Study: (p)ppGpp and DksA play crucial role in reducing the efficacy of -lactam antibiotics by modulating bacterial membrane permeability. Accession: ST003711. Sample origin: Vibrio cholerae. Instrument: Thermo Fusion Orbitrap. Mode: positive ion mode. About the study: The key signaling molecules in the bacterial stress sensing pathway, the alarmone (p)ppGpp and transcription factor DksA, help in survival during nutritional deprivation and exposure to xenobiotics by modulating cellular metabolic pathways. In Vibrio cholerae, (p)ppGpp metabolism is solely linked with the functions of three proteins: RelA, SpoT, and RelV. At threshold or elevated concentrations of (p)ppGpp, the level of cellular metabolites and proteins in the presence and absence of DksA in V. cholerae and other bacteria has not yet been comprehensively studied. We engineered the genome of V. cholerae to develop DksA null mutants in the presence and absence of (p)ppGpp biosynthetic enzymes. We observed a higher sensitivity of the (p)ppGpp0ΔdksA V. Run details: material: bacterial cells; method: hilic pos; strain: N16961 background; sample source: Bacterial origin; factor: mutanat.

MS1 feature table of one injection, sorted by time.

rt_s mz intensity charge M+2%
444 580.472 2.3e5 - -
444 601.983 2.3e5 - -
444 691.496 2.3e5 2 -
444 855.000 2.2e5 - -
444 642.985 2.1e5 - -
444 662.475 2.0e5 - -
444 911.008 2.0e5 1 -
444 621.474 1.9e5 - -
444 572.964 1.9e5 - -
444 703.477 1.9e5 - -
444 654.967 1.9e5 - -
444 907.983 1.8e5 - -
444 770.962 1.8e5 1 -
444 683.986 1.8e5 2 -
444 802.018 1.8e5 - -
444 744.478 1.8e5 - -
444 773.499 1.7e5 - -
444 724.988 1.7e5 - -
444 785.480 1.6e5 - -
444 786.957 1.6e5 1 -
444 765.990 1.4e5 - -
444 878.962 1.4e5 - -
444 672.006 1.4e5 - -
444 896.002 1.4e5 - -
444 408.960 1.4e5 - -
444 852.965 1.4e5 1 -
444 806.991 1.3e5 - -
444 326.957 1.3e5 - -
444 613.964 1.3e5 - -
444 818.973 1.3e5 - -
444 867.483 1.2e5 - -
444 826.481 1.2e5 - -
444 960.965 1.2e5 - -
444 919.963 1.2e5 - -
444 720.517 1.2e5 - -
444 754.009 1.2e5 - -
444 695.967 1.1e5 2 -
444 638.514 1.1e5 - -
444 993.010 1.0e5 - -
444 797.461 1.0e5 - -
444 679.516 9.5e4 - -
444 855.502 9.2e4 - -
444 561.483 9.0e4 - -
444 246.951 9.0e4 - -
444 934.969 8.9e4 - -
444 847.993 8.6e4 - -
444 900.975 8.5e4 - -
444 713.007 8.3e4 - -
444 486.488 8.0e4 - -
444 520.482 7.9e4 - -
444 908.485 7.8e4 - -
444 555.968 7.4e4 - -
444 602.485 7.3e4 - -
444 989.987 7.0e4 - -
444 725.490 6.5e4 - -
445 530.982 5.2e5 1 -
445 612.985 3.1e5 1 -
445 575.977 2.1e5 - -
445 694.988 1.8e5 - -
445 546.956 1.7e5 - -
445 390.994 1.4e5 - -
445 776.991 1.1e5 - -
445 800.952 1.0e5 - -
445 587.957 9.8e4 - -
445 710.962 9.6e4 - -
445 972.946 9.2e4 - -
445 628.959 8.7e4 - -
445 255.157 6.7e4 - -
447 284.972 2.4e6 1 7
447 366.975 1.3e6 1 7
447 448.979 9.5e5 1 6
447 554.943 2.0e5 - -
447 472.940 1.5e5 - -
447 636.946 1.5e5 - -
447 718.949 1.3e5 - -
447 505.954 1.2e5 - -
447 352.960 9.0e4 - -
447 640.940 7.1e4 - -
447 882.956 6.6e4 - -
449 132.905 5.0e5 - -
449 242.962 3.4e5 - -
449 120.966 1.7e5 - -
449 266.923 1.2e5 - -
449 300.946 1.0e5 - -
449 438.916 6.9e4 - -
451 144.928 5.8e5 - -
451 234.918 2.8e5 - -
451 168.946 1.7e5 - -
451 250.892 1.2e5 - -
451 218.943 9.2e4 - -
451 292.876 7.3e4 - -
452 136.940 8.8e4 - -
452 78.956 8.0e4 - -
452 184.920 7.0e4 - -
459 160.901 1.7e5 - -
468 393.286 1.1e5 1 -
513 147.113 1.4e5 1 -
518 175.119 1.0e5 1 -
562 112.896 1.5e5 - -
580 121.086 8.5e4 - -
591 103.075 6.5e4 - -
633 278.269 2.6e5 - -
633 176.875 1.5e5 - -
653 276.261 2.5e5 - -
653 157.170 8.8e4 1 -
679 135.102 1.2e5 - -
716 117.091 8.0e4 - -
736 140.002 8.6e4 - -
772 160.901 6.6e4 - -
843 140.002 9.6e4 - -
976 419.316 1.1e5 - -
992 117.091 7.6e4 - -
1002 200.023 6.9e4 - -
1057 163.133 7.1e4 - -
1089 464.143 2.5e5 - -
1089 304.248 9.0e4 - -
1096 462.147 1.2e6 1 -
1096 445.120 1.0e5 - -
1107 139.112 1.0e5 1 -
1150 122.081 7.7e4 - -
1171 276.196 8.8e4 1 -
1175 556.442 8.0e4 1 -
1175 658.510 7.6e4 1 -
1175 343.296 7.2e4 1 -
1176 279.159 3.1e5 1 -
1176 526.431 1.5e5 1 -
1176 482.405 1.5e5 1 -
1176 570.458 1.4e5 1 -
1176 438.379 1.2e5 1 -
1176 149.023 1.1e5 1 -
1176 614.484 1.0e5 1 -
1176 317.115 9.7e4 1 -
1176 512.416 8.6e4 1 -
1176 468.390 8.2e4 1 -
1176 540.447 7.1e4 1 -
1176 496.421 7.0e4 1 -
1180 297.058 3.8e5 1 19
1180 116.053 1.2e5 1 -
1182 371.316 1.3e5 1 -
1182 391.284 1.2e5 1 -
1182 356.352 7.1e4 1 -
1182 338.342 6.7e4 1 -
1189 174.160 1.0e5 - -
1196 680.480 2.2e5 1 11
1198 532.440 2.6e5 1 6
1198 663.454 9.2e4 1 9
1199 553.369 1.8e5 1 10
1217 242.284 1.4e6 1 1
1251 130.159 7.4e4 1 -
1341 434.313 1.1e5 1 -
1341 414.215 9.4e4 1 7
